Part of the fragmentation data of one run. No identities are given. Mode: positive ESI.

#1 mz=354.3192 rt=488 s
m/z	Relative intensity
61.0134	100
95.0158	53
99.0628	62
101.0418	34
117.0722	99
129.0722	33
131.0891	61
135.0801	33
282.2796	33
313.2916	43

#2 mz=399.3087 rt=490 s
m/z	Relative intensity
115.9646	3
133.9707	2
149.0602	1
311.2946	15
312.2978	4
379.3187	2
399.3081	100

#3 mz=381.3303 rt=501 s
m/z	Relative intensity
111.0364	4
113.0161	4
129.0472	35
131.0283	4
145.0425	22
347.2886	5
363.3215	14
364.3205	4
365.2966	6
381.3305	100

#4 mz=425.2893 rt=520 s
m/z	Relative intensity
424.3453	8
425.2874	100

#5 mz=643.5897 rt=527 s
m/z	Relative intensity
121.0135	20
137.0081	21
153.0023	33
155.0171	32
171.0152	99
172.0139	10
173.0082	9
391.3054	100
392.3098	30
643.5878	48

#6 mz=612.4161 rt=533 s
m/z	Relative intensity
371.2394	5
609.3416	40
610.3502	19
612.4117	100

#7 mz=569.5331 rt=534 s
m/z	Relative intensity
117.0371	3
117.0712	3
131.0906	3
147.0821	2
317.2507	7
318.2543	2
331.2989	2
332.3028	2
551.5214	2
569.5332	100

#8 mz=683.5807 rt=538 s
m/z	Relative intensity
350.2749	13
353.2852	100
354.2884	20
359.2800	32
359.7801	15
365.1362	12
366.1420	10
368.2861	38
368.7890	22
369.2866	9

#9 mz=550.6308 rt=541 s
m/z	Relative intensity
223.0640	3
225.0411	2
299.0603	2
355.0663	3
550.6302	100

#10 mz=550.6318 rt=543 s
m/z	Relative intensity
549.3783	7
550.5585	5
550.6298	100

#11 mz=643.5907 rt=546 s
m/z	Relative intensity
137.0078	23
139.0225	6
153.0038	20
155.0185	26
171.0134	73
391.3070	56
392.3086	24
641.4354	100
641.9369	82
643.5881	37

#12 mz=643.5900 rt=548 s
m/z	Relative intensity
137.0083	39
153.0021	33
155.0187	26
171.0131	92
172.0140	15
391.3068	78
392.3111	24
641.4336	100
641.9349	92
643.5866	29

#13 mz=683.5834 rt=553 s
m/z	Relative intensity
350.2773	10
353.2863	100
354.2872	28
359.2848	25
359.7834	20
360.2832	6
366.1376	6
366.7684	6
368.2872	26
368.7901	14

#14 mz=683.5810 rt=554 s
m/z	Relative intensity
309.2805	7
350.2766	8
353.2857	100
354.2883	31
359.2809	22
359.7853	11
368.2845	22
368.7849	11
369.2913	7
522.9104	7

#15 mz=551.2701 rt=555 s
m/z	Relative intensity
298.3518	3
511.2942	7
551.2690	100

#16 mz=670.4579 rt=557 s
m/z	Relative intensity
171.0121	18
311.2940	24
312.2975	13
339.2294	18
391.3047	11
392.3110	11
507.4263	13
644.5944	10
667.6456	10
670.4574	100

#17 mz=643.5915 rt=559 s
m/z	Relative intensity
121.0143	18
137.0079	32
153.0045	37
154.0036	7
155.0186	38
171.0143	100
391.3054	68
392.3081	23
641.4227	23
643.5870	43

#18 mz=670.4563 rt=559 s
m/z	Relative intensity
155.0170	10
172.0122	7
311.2976	11
312.2979	9
391.3002	9
392.3056	9
507.4323	13
508.4291	7
644.5936	8
670.4581	100

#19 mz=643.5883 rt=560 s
m/z	Relative intensity
121.0147	16
137.0073	28
153.0023	42
155.0202	42
171.0142	100
172.0153	16
391.3066	67
392.3070	21
641.4224	21
643.5901	45

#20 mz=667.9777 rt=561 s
m/z	Relative intensity
137.0073	19
153.0036	35
155.0167	24
171.0134	96
311.2961	100
312.3015	23
391.3086	81
392.3126	19
643.5952	36
644.5909	17

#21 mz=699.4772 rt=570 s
m/z	Relative intensity
117.0916	5
175.1372	5
233.1726	4
311.2955	39
312.3011	11
389.2527	4
447.2921	3
696.6524	11
697.6536	5
699.4786	100

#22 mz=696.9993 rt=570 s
m/z	Relative intensity
117.0915	25
175.1326	16
233.1775	8
311.2946	100
312.2988	20
337.1103	8
369.2798	8
447.2756	8
693.4568	17
694.4518	12

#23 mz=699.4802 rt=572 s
m/z	Relative intensity
175.1320	5
311.2961	31
312.2969	11
331.2107	5
447.2914	8
505.3339	4
621.4225	5
696.6566	8
697.6556	6
699.4778	100

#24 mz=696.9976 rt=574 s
m/z	Relative intensity
311.2948	46
312.2981	22
337.1046	7
355.3004	8
384.3257	100
385.3308	8
401.3544	42
447.2911	7
665.6029	32
693.4581	11

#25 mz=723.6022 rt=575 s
m/z	Relative intensity
723.6027	100

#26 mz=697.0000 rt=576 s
m/z	Relative intensity
131.0845	4
311.2958	12
355.3016	8
367.2997	3
384.3275	100
385.3299	9
401.3536	47
402.3581	4
665.5963	31
666.6032	3

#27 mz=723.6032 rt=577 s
m/z	Relative intensity
723.4683	1
723.6027	100

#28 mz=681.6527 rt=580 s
m/z	Relative intensity
337.1068	30
353.2861	9
364.3572	20
365.1376	52
366.1432	17
381.3844	100
382.3889	29
645.6304	74
646.6318	43
663.6336	10

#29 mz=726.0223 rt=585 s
m/z	Relative intensity
117.0912	9
157.1024	8
175.1333	11
233.1737	9
337.1040	100
338.1081	18
447.2903	8
505.3330	8
563.3809	10
679.4625	6

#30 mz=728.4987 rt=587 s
m/z	Relative intensity
115.0738	4
117.0906	4
157.1027	3
337.1041	51
338.1067	10
389.2541	5
447.2934	5
505.3345	3
563.3730	5
728.4969	100

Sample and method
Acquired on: maXis
Run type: blank
Method: solvent blank
Title: GFOP - Food - Plate2 fruit vegetable
